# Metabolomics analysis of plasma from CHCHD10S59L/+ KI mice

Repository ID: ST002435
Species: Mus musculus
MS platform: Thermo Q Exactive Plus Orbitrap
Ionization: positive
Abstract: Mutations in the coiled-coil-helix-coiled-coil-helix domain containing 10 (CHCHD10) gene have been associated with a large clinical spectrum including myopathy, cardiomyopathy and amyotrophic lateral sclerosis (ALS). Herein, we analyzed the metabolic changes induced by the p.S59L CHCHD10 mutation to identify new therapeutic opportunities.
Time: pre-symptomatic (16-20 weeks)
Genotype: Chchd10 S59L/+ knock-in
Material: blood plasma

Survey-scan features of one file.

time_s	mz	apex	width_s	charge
57	808.234	3.7e6	3	1
58	668.076	3.8e6	3	1
58	738.155	2.7e6	4	1
66	696.597	3.4e6	3	1
67	293.212	1.1e7	4	1
67	311.223	4.3e6	3	1
67	383.332	1.6e7	6	1
67	698.611	5.5e6	3	1
67	369.353	7.8e7	5	1
67	367.337	9.4e6	5	1
67	351.218	2.9e6	4	-
67	663.456	2.9e6	3	1
67	663.573	2.7e6	3	1
68	333.207	3.0e6	5	1
69	654.334	3.0e7	3	1
69	637.307	2.0e7	3	1
69	527.338	3.8e6	3	1
70	176.107	6.6e6	3	1
70	383.234	4.5e6	2	1
70	483.276	3.1e6	5	1
71	189.113	2.2e7	3	1
71	147.081	8.6e6	3	1
71	351.181	5.2e6	3	1
71	319.191	3.7e6	4	1
71	303.233	2.8e6	3	1
71	485.291	3.1e8	3	1
71	133.101	4.1e7	3	1
71	337.202	4.1e7	3	1
71	149.096	1.6e7	3	1
71	429.374	1.4e7	4	1
71	530.349	1.2e7	2	1
71	270.171	3.8e6	2	1
71	335.186	3.6e6	3	1
71	445.369	3.3e6	4	1
71	252.160	2.7e6	2	-
71	297.243	2.6e6	2	1
71	502.317	1.6e8	2	1
71	353.197	1.4e7	3	1
71	277.217	8.7e6	3	-
71	105.070	5.8e6	3	-
71	91.055	5.3e6	3	1
71	467.281	4.4e6	3	1
71	295.228	1.2e7	3	1
71	501.286	4.3e6	5	-
71	410.401	4.0e6	2	1
71	422.401	3.0e6	3	1
72	338.342	1.2e8	3	1
72	193.159	1.1e7	3	1
72	118.066	6.6e6	2	-
72	254.212	4.2e6	3	1
72	256.228	3.5e6	3	-
72	340.358	3.3e6	3	1
72	245.175	3.1e6	3	-
72	413.245	3.0e6	2	-
72	226.181	9.9e7	3	1
72	228.196	9.2e7	3	1
72	244.191	4.2e7	3	1
72	209.154	2.8e7	3	1
72	208.170	1.9e7	3	1
72	191.143	1.6e7	3	1
72	211.170	1.0e7	3	1
72	214.181	5.6e6	3	1
72	227.165	3.5e6	3	-
72	131.086	5.1e6	3	1
72	173.133	2.0e7	3	1
72	198.186	1.9e7	3	1
72	163.148	1.2e7	3	-
72	175.148	1.0e7	3	1
72	312.327	8.7e6	3	1
72	181.159	7.0e6	3	1
72	619.616	5.3e6	2	1
72	67.055	5.2e6	2	-
72	242.176	3.3e6	3	-
72	224.165	3.2e6	3	-
73	376.260	5.0e7	3	1
73	393.287	4.4e7	3	1
73	401.343	2.0e7	3	1
73	310.311	1.1e7	3	1
73	107.086	9.8e6	2	-
73	398.243	4.7e6	2	-
73	368.317	3.1e6	4	-
73	284.295	1.4e8	3	1
73	105.070	6.1e6	3	1
73	354.338	3.7e6	3	1
73	97.102	3.4e6	2	-
73	282.280	2.0e9	3	1
73	265.253	5.1e7	3	1
73	247.243	1.4e7	3	1
73	200.165	7.0e6	3	1
73	565.567	6.1e6	2	1
73	114.092	4.4e6	4	-
73	198.149	4.1e6	3	-
73	501.325	3.8e6	3	-
73	69.071	3.0e6	4	-
74	563.552	4.8e7	2	1
74	352.322	2.0e7	3	1
74	95.086	9.4e6	5	1
74	119.086	8.1e6	3	-
74	611.537	7.1e6	2	1
74	93.071	6.1e6	3	1
74	336.327	5.9e6	4	1
74	561.537	5.9e6	2	1
74	212.201	4.4e6	3	-
74	147.117	4.4e6	5	1
74	149.133	4.3e6	6	-
74	165.128	3.3e6	4	-
74	193.123	3.0e6	3	-
74	170.118	6.8e7	3	1
74	109.102	6.4e7	3	1
74	155.107	4.7e7	3	1
74	153.091	3.1e7	3	1
74	142.123	2.6e7	3	1
74	125.097	1.7e7	3	1
74	173.118	1.3e7	3	1
74	171.102	1.2e7	6	1
74	67.055	1.1e7	2	-
74	152.107	9.0e6	3	1
74	81.071	7.6e6	3	-
74	659.522	6.5e6	2	1
74	135.117	5.0e6	5	-
74	538.540	4.7e6	3	-
74	91.055	4.7e6	3	-
74	216.160	3.0e6	2	-
74	79.055	2.6e6	4	-
74	172.133	1.4e8	3	1
74	188.129	5.9e7	3	1
74	135.081	2.6e7	3	1
74	107.086	1.3e7	2	1
74	324.291	5.9e6	3	1
74	117.070	5.8e6	3	-
74	111.081	5.4e6	5	-
74	97.102	4.7e6	2	-
74	123.117	4.5e6	4	-
74	83.086	3.6e6	2	-
74	184.170	3.4e6	4	-
74	256.264	4.0e8	3	1
74	118.066	1.3e7	4	1
74	182.154	6.2e6	3	-
74	137.096	5.6e6	4	-
74	210.149	4.1e6	3	-
74	297.290	3.6e6	3	-
74	415.213	3.4e6	3	-
74	158.118	2.8e6	3	-
75	281.268	3.8e7	5	-
75	387.194	1.5e7	2	1
75	537.537	1.2e7	2	-
75	264.241	6.0e6	5	-
75	284.259	4.1e6	3	-
75	245.227	8.2e6	5	1
75	228.233	1.9e7	3	1
75	208.134	1.6e7	3	1
75	169.123	4.0e6	3	-
76	298.275	1.1e8	3	1
76	263.238	3.0e7	5	-
76	339.301	1.4e7	3	1
76	156.139	9.4e6	3	1
76	251.238	6.8e6	3	1
76	296.259	8.5e8	3	1
76	280.264	2.0e8	5	-
76	279.233	6.9e7	3	1
76	261.222	1.1e7	3	1
76	318.241	9.1e6	3	1
76	233.227	7.2e6	3	1
76	247.101	5.0e6	3	1
76	281.248	4.9e6	3	-
76	183.138	3.4e6	3	-
76	235.091	3.3e6	3	1
76	243.211	3.0e6	3	1
76	278.249	2.5e7	4	1
76	277.101	1.8e7	3	1
76	270.243	1.8e7	3	1
76	341.317	6.8e6	3	1
76	200.201	6.8e6	3	1
76	394.354	5.4e6	2	1
76	282.244	5.3e6	2	1
77	377.327	3.7e6	2	1
77	310.238	7.8e7	4	1
77	292.228	5.2e7	4	1
77	435.396	1.4e7	3	1
77	293.212	1.4e7	4	1
78	254.212	1.2e7	2	1
78	275.201	3.8e6	5	1
78	251.103	5.4e6	2	-
78	211.170	4.8e6	2	1
78	409.380	3.8e6	3	-
78	458.349	2.9e6	3	-
78	228.196	4.7e7	2	1
78	312.254	1.9e7	6	1
78	240.196	5.9e6	2	1
78	175.149	5.7e6	3	1
78	193.159	5.6e6	3	1
78	254.248	5.1e6	4	1
78	242.212	4.0e6	2	-
79	314.270	1.8e7	4	1
79	276.233	1.2e7	3	1
79	438.380	6.4e6	3	1
79	294.244	9.4e7	6	1
79	277.217	1.1e7	6	1
79	328.249	3.5e6	4	1
79	214.181	8.4e6	3	1
79	144.139	6.4e6	2	1
79	393.195	5.1e6	3	1
79	424.364	2.6e6	2	1
80	226.181	7.6e7	2	1
80	244.191	2.8e7	2	1
80	245.150	9.4e6	2	1
80	180.175	6.2e6	2	1
80	254.095	6.1e6	2	1
80	198.186	5.5e6	2	1
80	326.233	5.4e6	3	1
80	200.165	2.7e7	2	1
80	183.138	5.3e6	2	1
80	231.106	2.7e6	3	1
80	212.165	1.9e7	3	1
80	357.174	3.0e6	2	1
80	316.285	4.0e6	2	1
80	195.138	3.7e6	3	1
80	502.375	3.4e6	2	1
81	439.391	4.2e6	2	1
81	210.149	6.8e7	2	1
81	228.160	5.8e7	2	1
81	182.154	5.3e7	2	1
81	147.117	2.0e7	2	1
81	165.128	1.9e7	2	1
81	186.149	1.5e7	2	1
81	202.144	1.1e7	2	1
81	199.144	8.6e6	2	1
81	123.117	5.6e6	2	1
81	121.102	4.8e6	3	1
81	169.123	2.9e6	2	-
81	193.123	2.7e6	3	1
81	198.149	7.3e7	2	1
81	135.117	1.5e7	2	1
81	216.160	1.1e7	2	1
81	181.123	1.0e7	2	1
81	181.026	8.6e6	2	1
81	152.144	7.6e6	2	1
81	170.154	7.2e6	2	1
81	153.128	4.2e6	2	1
81	163.112	4.2e6	2	1
81	250.142	3.5e6	2	1
81	196.134	3.5e6	3	1
81	168.139	2.9e6	2	-
82	226.144	5.5e6	3	1
82	482.406	4.2e6	2	1
82	207.160	5.2e6	2	-
82	172.133	3.4e8	2	1
82	155.107	1.3e8	2	1
82	127.112	3.9e6	2	-
82	109.102	1.5e8	2	1
82	173.118	2.7e7	3	1
82	67.055	1.7e7	2	1
82	137.096	1.4e7	2	1
82	119.086	1.2e7	2	1
82	174.055	7.1e6	2	1
83	118.066	3.0e7	3	1
83	141.091	1.1e7	1	1
83	171.149	9.6e6	2	-
83	117.070	8.1e6	1	1
83	184.134	7.7e6	3	1
83	81.071	6.1e6	5	1
83	142.123	1.5e8	2	1
83	153.091	4.8e7	3	1
83	125.097	4.7e7	3	1
83	152.107	4.1e7	3	1
83	107.086	4.0e7	3	1
83	365.281	1.1e7	2	1
83	297.255	9.3e6	2	1
83	530.316	8.6e6	2	1
83	171.102	7.1e6	3	-
83	97.102	6.3e6	3	-
83	79.055	5.9e6	2	-
83	93.071	5.4e6	2	1
83	154.123	5.2e6	2	1
83	111.081	5.0e6	3	-
83	100.113	4.9e6	2	-
83	91.055	4.5e6	2	-
83	83.086	4.3e6	3	-
83	367.297	3.3e6	2	1
83	170.118	7.7e8	3	1
83	188.129	1.5e8	3	1
83	124.113	1.2e8	3	1
83	158.118	3.1e7	3	1
83	135.081	3.1e7	2	1
83	95.086	2.4e7	2	1
83	353.281	2.2e7	2	1
83	308.223	2.2e7	2	1
83	381.312	1.7e7	2	1
83	339.265	1.4e7	2	1
83	105.070	6.8e6	5	1
83	323.234	6.0e6	3	-
83	273.186	5.6e6	2	1
83	291.196	4.3e6	2	1
83	171.115	3.3e6	2	-
83	262.217	2.7e6	2	1
83	325.249	5.8e8	3	1
83	341.244	3.4e7	3	1
83	290.212	1.1e7	3	1
83	272.202	3.7e6	2	1
83	351.265	3.6e6	2	1
83	240.079	3.6e6	3	-
83	400.154	3.1e6	2	-
84	627.537	1.1e7	2	1
84	311.234	5.8e7	3	1
84	339.229	2.4e7	3	1
84	347.231	1.2e7	6	1
84	478.365	3.1e6	5	1
85	327.229	1.4e7	4	1
85	343.260	4.3e6	3	1
85	210.111	9.4e6	7	-
85	156.102	8.6e6	9	1
85	309.218	3.4e6	3	1
86	231.106	5.3e7	4	1
86	167.107	1.1e7	4	1
87	160.134	2.5e7	9	1
87	143.107	4.9e6	9	1
87	297.218	3.2e6	15	-
89	118.087	3.1e6	6	-
90	105.034	7.9e6	4	1
90	180.066	6.0e6	5	-
91	323.234	1.2e7	13	-
92	114.092	2.9e6	6	1
93	370.308	4.9e6	6	1
93	254.095	6.9e6	12	1
93	100.076	4.5e6	7	-
95	220.119	1.7e7	5	1
96	202.108	3.0e6	7	-
97	146.060	1.3e7	8	1
97	201.160	4.2e6	7	1
98	184.097	3.3e6	8	-
98	357.239	8.6e6	7	1
98	242.139	4.8e6	5	-
98	287.197	3.8e6	5	1
98	175.087	3.6e6	8	-
99	150.113	1.2e7	34	-
100	113.035	8.3e6	5	-
101	326.379	3.3e6	7	1
101	123.056	4.1e7	5	1
101	228.124	3.2e6	5	1
101	176.038	2.7e6	4	1
102	188.074	3.0e6	6	1
104	159.052	4.6e6	6	1
105	156.102	1.3e7	6	1
106	186.113	1.0e7	6	1
111	153.066	6.1e6	4	1
111	325.249	3.6e6	2	1
111	282.280	6.7e6	1	1
111	133.061	2.7e6	4	1
111	115.051	5.3e6	4	1
111	240.079	4.6e6	6	1
112	121.040	1.0e7	5	-
114	61.041	7.5e7	6	1
116	172.097	2.7e6	5	-
117	325.250	2.6e6	1	1
117	338.051	3.3e6	15	-
119	122.097	4.8e6	49	1
119	446.055	2.8e6	16	-
119	169.036	3.6e6	6	1
120	170.118	8.2e6	2	-
121	245.077	3.3e6	2	1
121	209.056	3.3e6	2	1
121	139.051	3.6e7	3	1
121	153.041	7.1e6	2	1
122	171.150	9.6e7	7	1
122	155.126	4.0e6	6	1
122	430.128	3.4e6	4	-
123	214.155	6.7e7	6	1
123	154.123	4.0e7	6	-
123	197.129	8.5e6	6	-
123	199.181	3.0e6	6	1
123	172.134	6.8e6	17	1
123	109.102	4.4e6	9	-
123	325.249	3.6e6	2	1
124	186.222	6.9e6	8	-
124	399.371	4.7e6	4	1
124	417.381	3.4e6	6	1
124	259.130	3.2e6	5	1
124	239.149	4.0e6	7	1
127	375.211	3.0e7	7	1
127	301.177	3.1e6	7	1
128	285.182	4.4e6	10	1
128	176.129	6.0e6	7	1
129	141.091	8.9e6	7	1
129	158.118	5.6e6	7	-
131	153.066	2.5e7	5	-
131	137.046	1.5e7	6	1
131	154.050	9.9e6	6	-
131	136.040	6.8e6	6	-
133	157.134	7.4e6	9	-
134	140.107	3.3e6	9	-
135	224.084	1.5e8	10	1
135	207.058	5.3e7	10	1
135	125.016	2.8e7	10	1
135	179.063	1.0e7	10	1
136	200.140	8.0e6	8	-
141	245.150	5.4e6	4	1
142	203.053	1.5e7	8	1
145	170.118	5.4e6	1	1
149	180.033	2.7e6	7	-
149	198.098	9.8e6	9	1
